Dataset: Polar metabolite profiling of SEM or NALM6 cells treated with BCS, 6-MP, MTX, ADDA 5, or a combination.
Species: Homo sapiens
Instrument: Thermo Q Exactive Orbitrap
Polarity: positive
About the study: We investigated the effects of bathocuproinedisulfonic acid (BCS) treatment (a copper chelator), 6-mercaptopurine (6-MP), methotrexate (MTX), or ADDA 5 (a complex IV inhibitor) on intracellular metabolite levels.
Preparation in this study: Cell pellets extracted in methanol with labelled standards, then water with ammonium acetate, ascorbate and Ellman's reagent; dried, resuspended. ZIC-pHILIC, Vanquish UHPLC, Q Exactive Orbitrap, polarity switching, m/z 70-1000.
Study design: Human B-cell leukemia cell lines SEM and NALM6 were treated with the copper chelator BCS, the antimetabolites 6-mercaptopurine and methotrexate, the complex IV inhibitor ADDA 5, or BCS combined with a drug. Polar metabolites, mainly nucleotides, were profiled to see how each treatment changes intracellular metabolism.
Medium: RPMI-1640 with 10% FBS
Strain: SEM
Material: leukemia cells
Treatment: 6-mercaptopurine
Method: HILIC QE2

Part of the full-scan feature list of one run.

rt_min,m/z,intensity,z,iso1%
1.75,312.114,1.6e5,-,-
1.77,840.572,4.4e5,-,-
1.77,837.545,2.1e5,-,-
1.80,210.135,4.3e5,-,-
1.80,152.101,3.7e5,-,-
1.80,208.156,2.4e5,-,-
1.80,166.117,2.1e5,-,-
1.82,204.124,7.7e5,-,-
1.82,194.140,7.7e5,-,-
1.82,148.087,6.8e5,-,-
1.82,188.093,5.4e5,-,-
1.82,206.140,5.3e5,-,-
1.82,233.151,5.3e5,-,-
1.82,216.124,2.8e5,-,-
1.82,121.076,2.5e5,-,-
1.82,245.151,2.5e5,-,-
1.82,205.120,2.3e5,-,-
1.82,124.097,2.3e5,-,-
1.82,234.135,2.3e5,-,-
1.82,261.146,2.2e5,-,-
1.82,233.114,2.0e5,-,-
1.85,627.534,1.6e6,1,39
1.85,902.393,8.8e5,1,60
1.85,887.563,8.4e5,1,61
1.85,663.453,7.5e5,1,54
1.85,918.371,7.4e5,1,60
1.85,885.366,6.8e5,1,71
1.85,812.543,6.7e5,-,-
1.85,780.587,6.0e5,-,-
1.85,674.286,6.0e5,-,-
1.85,838.557,5.8e5,1,52
1.85,822.634,5.3e5,-,-
1.85,800.613,5.2e5,1,65
1.85,901.343,4.9e5,-,-
1.85,654.331,4.7e5,-,-
1.85,902.574,4.7e5,-,-
1.85,520.509,4.4e5,-,-
1.85,87.510,4.3e5,-,-
1.85,84.284,4.3e5,-,-
1.85,684.201,4.3e5,-,-
1.85,814.559,3.9e5,-,-
1.85,788.542,3.7e5,1,54
1.85,84.619,3.6e5,-,-
1.85,882.601,3.3e5,-,-
1.85,762.526,3.2e5,-,-
1.85,190.050,3.0e5,-,-
1.85,150.027,2.8e5,-,-
1.85,758.220,2.7e5,-,-
1.85,577.518,2.6e5,-,-
1.85,222.099,2.1e5,-,-
1.87,814.630,1.6e6,1,47
1.87,858.598,1.6e6,1,54
1.87,756.551,1.5e6,1,55
1.87,854.567,1.5e6,1,66
1.87,792.588,1.4e6,1,49
1.87,794.567,8.9e5,1,60
1.87,90.066,8.2e5,-,-
1.87,89.842,8.0e5,-,-
1.87,538.519,7.2e5,1,32
1.87,680.478,4.2e5,1,66
1.87,804.552,4.0e5,-,-
1.87,90.177,3.6e5,-,-
1.87,824.613,2.7e5,-,-
1.87,89.841,2.6e5,-,-
1.90,774.598,1.7e6,1,46
1.90,744.589,1.7e6,1,45
1.90,744.553,1.6e6,1,53
1.90,772.619,1.4e6,1,43
1.90,124.051,1.4e6,-,-
1.90,434.312,1.3e6,-,-
1.90,720.587,1.2e6,-,-
1.90,114.066,1.2e6,-,-
1.90,87.399,1.2e6,-,-
1.90,750.540,1.1e6,1,54
1.90,796.582,1.0e6,1,60
1.90,774.634,1.0e6,1,61
1.90,84.620,9.6e5,-,-
1.90,150.103,9.4e5,-,-
1.90,860.613,9.2e5,1,54
1.90,862.625,8.5e5,1,64
1.90,208.119,8.5e5,-,-
1.90,718.537,8.2e5,-,-
1.90,704.524,8.0e5,-,-
1.90,81.394,8.0e5,-,-
1.90,86.951,8.0e5,-,-
1.90,720.551,7.3e5,-,-
1.90,700.570,7.2e5,-,-
1.90,716.558,6.8e5,1,74
1.90,813.681,6.4e5,1,74
1.90,384.771,6.4e5,2,37
1.90,820.620,6.3e5,1,77
1.90,740.521,6.3e5,1,37
1.90,99.068,6.2e5,-,-
1.90,399.250,5.9e5,-,-
1.90,87.511,5.7e5,-,-
1.90,84.507,5.6e5,-,-
1.90,97.063,5.5e5,-,-
1.90,754.535,5.4e5,1,60
1.90,84.285,5.3e5,-,-
1.90,692.557,5.2e5,-,-
1.90,87.623,5.1e5,-,-
1.90,114.103,4.9e5,-,-
1.90,89.953,4.5e5,-,-
1.90,229.119,3.9e5,-,-
1.90,156.113,3.8e5,-,-
1.90,81.505,3.7e5,-,-
1.90,822.599,3.7e5,-,-
1.90,168.096,3.7e5,-,-
1.90,824.651,3.5e5,-,-
1.90,818.604,3.5e5,-,-
1.90,449.149,3.4e5,-,-
1.90,143.101,3.3e5,-,-
1.90,685.202,3.2e5,-,-
1.90,87.398,3.2e5,-,-
1.90,209.103,3.2e5,-,-
1.90,141.113,3.1e5,-,-
1.90,182.104,2.8e5,-,-
1.90,205.108,2.8e5,-,-
1.90,625.518,2.7e5,-,-
1.90,124.072,2.1e5,-,-
1.90,159.067,1.8e5,-,-
1.90,139.070,1.8e5,-,-
1.90,141.102,1.6e5,-,-
1.92,470.068,1.4e6,-,-
1.92,421.317,8.3e5,-,-
1.92,719.540,6.6e5,-,-
1.92,284.070,6.5e5,-,-
1.92,406.999,6.2e5,-,-
1.92,778.572,5.2e5,-,-
1.92,312.101,5.1e5,-,-
1.92,342.191,5.0e5,-,-
1.92,338.341,4.9e5,-,-
1.92,125.000,4.6e5,-,-
1.92,72.068,4.6e5,-,-
1.92,446.992,4.6e5,-,-
1.92,149.095,4.4e5,-,-
1.92,776.578,4.1e5,-,-
1.92,781.591,3.9e5,-,-
1.92,392.254,3.9e5,-,-
1.92,675.542,3.7e5,-,-
1.92,177.077,3.4e5,-,-
1.92,453.368,3.4e5,-,-
1.92,466.175,3.3e5,-,-
1.92,425.011,3.3e5,-,-
1.92,742.536,3.2e5,-,-
1.92,255.122,2.8e5,-,-
1.92,336.326,2.7e5,-,-
1.92,171.124,2.5e5,-,-
1.92,146.092,1.9e5,-,-
1.99,124.083,1.7e6,-,-
1.99,327.008,5.0e5,-,-
1.99,237.112,3.8e5,-,-
1.99,277.179,2.5e5,-,-
1.99,277.200,1.9e5,-,-
2.02,239.128,1.5e6,1,14
2.02,163.075,1.1e6,-,-
2.02,315.122,1.0e6,1,22
2.02,243.183,6.5e5,-,-
2.02,369.351,6.4e5,-,-
2.02,332.149,5.6e5,-,-
2.02,329.005,4.7e5,-,-
2.02,295.190,4.1e5,-,-
2.02,460.328,3.4e5,-,-
2.02,387.192,2.7e5,-,-
2.02,105.033,2.3e5,-,-
2.02,181.991,2.0e5,-,-
2.02,251.200,2.0e5,-,-
2.02,269.211,1.7e5,-,-
2.02,288.253,1.6e5,-,-
2.04,102.066,6.4e5,-,-
2.04,145.097,3.2e5,-,-
2.04,101.060,2.3e5,-,-
2.07,449.348,3.2e5,-,-
2.09,264.078,1.5e6,1,16
2.09,522.355,1.0e6,1,24
2.09,134.071,6.3e5,-,-
2.09,701.556,6.3e5,1,41
2.09,118.065,6.1e5,-,-
2.09,96.068,5.3e5,-,-
2.09,309.227,5.3e5,-,-
2.09,544.340,4.7e5,1,40
2.09,209.154,4.3e5,-,-
2.09,192.138,4.0e5,-,-
2.09,217.108,3.5e5,-,-
2.09,224.114,3.3e5,-,-
2.09,264.159,3.1e5,-,-
2.09,175.148,3.1e5,-,-
2.09,378.987,3.0e5,-,-
2.09,209.060,2.9e5,-,-
2.09,193.122,2.8e5,-,-
2.09,195.138,2.7e5,-,-
2.09,211.169,2.5e5,-,-
2.09,223.119,2.4e5,-,-
2.09,105.045,2.3e5,-,-
2.09,167.107,2.3e5,-,-
2.09,198.088,2.2e5,-,-
2.09,193.072,2.1e5,-,-
2.09,473.083,2.1e5,-,-
2.09,143.101,1.7e5,-,-
2.09,157.109,1.7e5,-,-
2.09,162.090,1.6e5,-,-
2.09,72.044,1.6e5,-,-
2.12,99.079,1.6e6,-,-
2.12,86.079,1.6e6,-,-
2.12,76.039,1.5e6,-,-
2.12,154.097,1.4e6,-,-
2.12,139.074,1.4e6,-,-
2.12,496.340,1.3e6,1,24
2.12,126.066,1.3e6,-,-
2.12,156.077,1.2e6,-,-
2.12,128.082,1.1e6,-,-
2.12,107.060,1.1e6,-,-
2.12,158.092,8.8e5,-,-
2.12,117.066,8.5e5,-,-
2.12,86.084,7.8e5,-,-
2.12,206.104,6.8e5,-,-
2.12,220.119,6.7e5,-,-
2.12,195.088,6.7e5,-,-
2.12,142.061,6.0e5,-,-
2.12,123.067,5.9e5,-,-
2.12,194.104,5.6e5,-,-
2.12,99.068,4.9e5,-,-
2.12,150.063,4.9e5,-,-
2.12,129.066,4.6e5,-,-
2.12,168.077,4.4e5,-,-
2.12,114.037,4.3e5,-,-
2.12,154.061,3.9e5,-,-
2.12,185.103,3.8e5,-,-
2.12,150.066,3.8e5,-,-
2.12,184.108,3.8e5,-,-
2.12,182.093,3.8e5,-,-
2.12,181.072,3.7e5,-,-
2.12,169.072,3.6e5,-,-
2.12,254.211,3.3e5,-,-
2.12,222.099,3.3e5,-,-
2.12,232.119,2.9e5,-,-
2.12,135.080,2.9e5,-,-
2.12,295.211,2.8e5,-,-
2.12,171.088,2.8e5,-,-
2.12,210.099,2.7e5,-,-
2.12,193.159,2.6e5,-,-
2.12,180.077,2.5e5,-,-
2.12,199.083,2.3e5,-,-
2.12,207.088,2.0e5,-,-
2.12,91.054,2.0e5,-,-
2.12,157.072,1.9e5,-,-
2.14,380.164,4.4e5,-,-
2.14,236.114,3.4e5,-,-
2.14,211.119,2.8e5,-,-
2.14,151.061,2.5e5,-,-
2.14,97.040,1.7e5,-,-
2.16,251.185,1.1e6,-,-
2.16,163.133,4.2e5,-,-
2.16,250.063,2.9e5,-,-
2.16,356.014,2.6e5,-,-
2.16,242.175,2.3e5,-,-
2.19,318.054,5.6e5,-,-
2.19,403.124,4.4e5,-,-
2.19,147.092,2.2e5,-,-
2.24,198.185,1.4e6,1,13
2.24,180.175,1.3e6,-,-
2.24,208.170,6.5e5,-,-
2.24,163.148,5.5e5,-,-
2.24,309.126,4.5e5,-,-
2.24,84.620,4.5e5,-,-
2.24,432.280,4.0e5,-,-
2.24,237.169,3.8e5,-,-
2.24,216.196,3.8e5,-,-
2.24,81.394,3.4e5,-,-
2.24,89.842,3.3e5,-,-
2.24,229.199,2.7e5,-,-
2.24,680.478,2.6e5,-,-
2.24,476.306,2.6e5,-,-
2.24,266.172,2.4e5,-,-
2.24,284.070,2.2e5,-,-
2.24,227.164,1.7e5,-,-
2.24,793.555,1.7e5,-,-
2.26,181.159,4.9e5,-,-
2.26,153.091,1.5e5,-,-
2.29,122.096,1.6e6,-,-
2.29,193.143,6.1e5,-,-
2.29,236.047,3.8e5,-,-
2.29,343.295,2.9e5,-,-
2.29,180.102,2.6e5,-,-
2.29,395.995,1.5e5,-,-
2.31,344.227,1.1e6,-,-
2.31,269.099,9.5e5,1,21
2.31,230.175,8.4e5,-,-
2.31,388.253,6.4e5,-,-
2.31,154.990,5.3e5,-,-
2.31,87.399,5.1e5,-,-
2.31,327.201,5.1e5,-,-
2.31,166.159,4.5e5,-,-
2.31,184.170,4.3e5,-,-
2.31,330.054,4.0e5,-,-
2.31,248.103,3.3e5,-,-
2.31,158.154,3.1e5,-,-
2.31,150.128,2.9e5,-,-
2.31,358.367,2.8e5,-,-
2.31,285.094,2.7e5,-,-
2.31,249.134,2.5e5,-,-
2.31,274.274,2.5e5,-,-
2.31,460.203,2.3e5,-,-
2.31,771.570,2.0e5,-,-
2.31,117.091,1.6e5,-,-
2.34,400.243,3.1e5,-,-
2.34,251.175,2.4e5,-,-
2.34,172.133,2.3e5,-,-
2.34,516.008,2.0e5,-,-
2.34,213.160,2.0e5,-,-
2.36,283.175,1.2e6,-,-
2.36,300.201,8.0e5,-,-
2.39,222.032,1.6e6,-,-
2.39,224.029,5.3e5,-,-
2.39,427.095,3.8e5,-,-
2.39,214.180,2.7e5,-,-
2.41,124.063,1.4e6,-,-
2.41,220.072,1.3e6,-,-
2.41,151.087,1.3e6,-,-
2.41,338.098,1.1e6,-,-
2.41,445.052,1.0e6,-,-
2.41,529.048,7.2e5,-,-
2.41,219.057,6.8e5,-,-
2.41,164.082,5.5e5,-,-
2.41,447.096,5.3e5,-,-
2.41,174.149,4.1e5,-,-
2.41,405.140,3.4e5,-,-
2.41,243.099,2.7e5,-,-
2.41,258.170,2.7e5,-,-
2.43,250.118,1.1e6,-,-
2.43,256.175,1.0e6,-,-
2.43,398.047,9.5e5,-,-
2.43,135.055,9.2e5,-,-
2.43,147.055,8.7e5,-,-
2.43,150.079,8.5e5,-,-
2.43,280.093,7.4e5,-,-
2.43,295.092,6.6e5,-,-
2.43,120.066,6.3e5,-,-
2.43,261.086,6.0e5,-,-
2.43,119.060,5.7e5,-,-
2.43,347.084,4.5e5,-,-
2.43,178.098,4.4e5,-,-
2.43,404.075,4.3e5,-,-
2.43,341.097,4.1e5,-,-
2.43,159.055,4.0e5,-,-
2.43,80.049,3.0e5,-,-
2.43,108.068,2.7e5,-,-
2.43,176.082,2.4e5,-,-
2.43,378.075,2.3e5,-,-
2.43,170.096,1.8e5,-,-
2.46,129.102,4.9e5,-,-
2.46,144.113,4.2e5,-,-
2.46,216.124,3.0e5,-,-
2.46,257.077,2.9e5,-,-
2.46,171.124,2.8e5,-,-
2.46,311.087,2.5e5,-,-
2.46,234.098,1.9e5,-,-
2.46,225.098,1.9e5,-,-
2.48,169.108,1.0e6,-,-
2.48,150.103,9.0e5,-,-
2.48,168.113,4.7e5,-,-
2.48,191.093,4.2e5,-,-
2.48,152.118,4.1e5,-,-
2.48,155.129,3.8e5,-,-
2.48,224.114,3.3e5,-,-
2.48,213.098,3.2e5,-,-
2.48,223.119,2.7e5,-,-
2.48,194.093,2.4e5,-,-
2.48,239.113,1.6e5,-,-
2.51,114.091,1.5e6,-,-
2.51,102.066,7.2e5,-,-
2.51,89.071,6.0e5,-,-
2.51,114.103,4.4e5,-,-
2.51,104.071,3.6e5,-,-
2.51,171.088,3.5e5,-,-
2.51,139.062,3.2e5,-,-
2.51,146.093,3.0e5,-,-
2.51,232.119,2.5e5,-,-
2.51,113.107,2.5e5,-,-
2.51,199.083,2.2e5,-,-
2.51,125.093,2.2e5,-,-
2.51,179.112,1.9e5,-,-
2.53,190.098,1.7e6,-,-
2.53,206.093,2.4e5,-,-
2.53,205.120,2.1e5,-,-
2.53,296.087,1.9e5,-,-
2.56,168.079,8.9e5,-,-
2.58,377.095,1.7e6,-,-
2.58,212.095,1.7e6,-,-
2.58,341.141,1.7e6,-,-
2.58,794.604,1.6e6,-,-
2.58,718.573,1.1e6,-,-
2.58,836.613,1.0e6,1,70
2.58,834.599,9.7e5,-,-
2.58,769.555,9.5e5,-,-
2.58,735.572,9.2e5,-,-
2.58,171.113,7.8e5,-,-
2.58,747.608,7.3e5,1,38
2.58,412.129,6.9e5,-,-
2.58,241.081,6.8e5,-,-
